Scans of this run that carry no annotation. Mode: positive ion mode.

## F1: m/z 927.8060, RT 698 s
723.875 100
724.881 46
227.067 41
745.881 27
924.005 19
790.928 16
881.921 16
788.948 16
882.918 16
159.053 15
925.152 14
746.884 14
813.895 13
925.011 12
552.741 12
792.903 11
725.881 11
592.577 11

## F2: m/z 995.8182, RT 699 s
723.876 100
724.883 42
994.201 25
495.544 16
227.067 14
993.697 13
745.853 13
950.941 13
993.211 13
951.963 13
994.020 12
510.546 10
391.457 10
159.160 10
431.174 10
525.103 10
590.547 9
285.309 9

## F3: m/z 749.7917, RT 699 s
747.891 100
709.751 73
495.549 67
711.753 39
710.755 35
469.516 16
712.753 14
496.551 12
227.069 8
243.207 7
494.823 6
520.563 6
498.569 6
431.130 6
203.161 5
183.159 5
713.776 5
746.935 5

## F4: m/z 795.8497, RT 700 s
792.977 100
791.971 73
724.879 72
521.577 45
793.985 41
497.566 39
725.891 30
519.558 24
495.553 22
227.068 15
185.231 14
723.870 13
203.153 13
404.493 12
468.505 12
523.583 12
745.859 12
146.190 12

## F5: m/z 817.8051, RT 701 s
749.908 100
750.914 36
495.551 16
751.915 9
259.213 5
747.891 5
815.938 5
816.059 5
772.905 4
535.559 4
771.895 4
143.012 3
299.353 3
535.601 3
593.677 3
752.965 3
815.512 3
586.784 3

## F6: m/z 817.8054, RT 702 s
749.909 100
750.912 47
751.916 16
771.898 8
495.551 6
814.997 6
772.907 4
815.955 4
816.083 3
747.903 3
469.524 3
752.909 3
748.890 2
593.683 2
496.552 2
773.905 2
203.153 2
750.014 2

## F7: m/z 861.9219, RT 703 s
799.952 100
497.567 21
723.882 14
800.950 13
757.980 11
758.979 11
860.143 11
543.576 9
799.868 7
586.788 6
859.988 6
257.295 5
505.594 5
367.785 5
544.634 5
802.095 5
204.192 5
625.764 4

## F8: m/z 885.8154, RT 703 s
749.908 100
494.824 53
750.910 50
751.911 28
495.546 11
469.523 11
495.825 10
685.822 9
494.720 6
496.835 6
282.211 6
749.307 5
227.068 5
494.322 5
501.603 4
509.536 4
583.606 4
828.051 4

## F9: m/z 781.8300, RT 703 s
779.944 100
497.573 90
525.582 86
550.613 72
475.567 71
306.036 53
777.990 47
360.444 44
779.111 44
616.821 43
401.257 42
396.376 42
398.479 42
181.212 40
145.124 39
476.583 39
525.478 39
526.585 39

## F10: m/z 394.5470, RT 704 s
227.072 100
124.000 84
336.329 79
277.274 75
392.186 75
347.169 70
333.328 68
188.070 63
335.339 58
392.382 49

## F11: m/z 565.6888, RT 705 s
547.755 100
548.762 76
562.782 23
95.134 20
117.154 17
546.777 16
283.798 15
261.317 14
528.751 14
221.113 13
274.801 13
542.105 13
84.869 12
225.934 12
549.574 12
147.194 12
336.800 12
546.212 11

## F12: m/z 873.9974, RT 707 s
872.111 100
771.976 66
585.754 40
772.988 37
749.900 32
657.806 28
449.511 23
587.693 23
856.113 23
659.820 20
181.136 20
801.963 20
477.550 19
309.288 18
377.456 18
601.754 18
587.764 17
335.396 17

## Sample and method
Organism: Cyanobacteria
Mass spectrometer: maXis
Preparation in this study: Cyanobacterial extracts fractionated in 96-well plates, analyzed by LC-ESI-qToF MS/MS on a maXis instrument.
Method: LC-ESI-qToF MS/MS, maXis
Study: Cyanobacteria
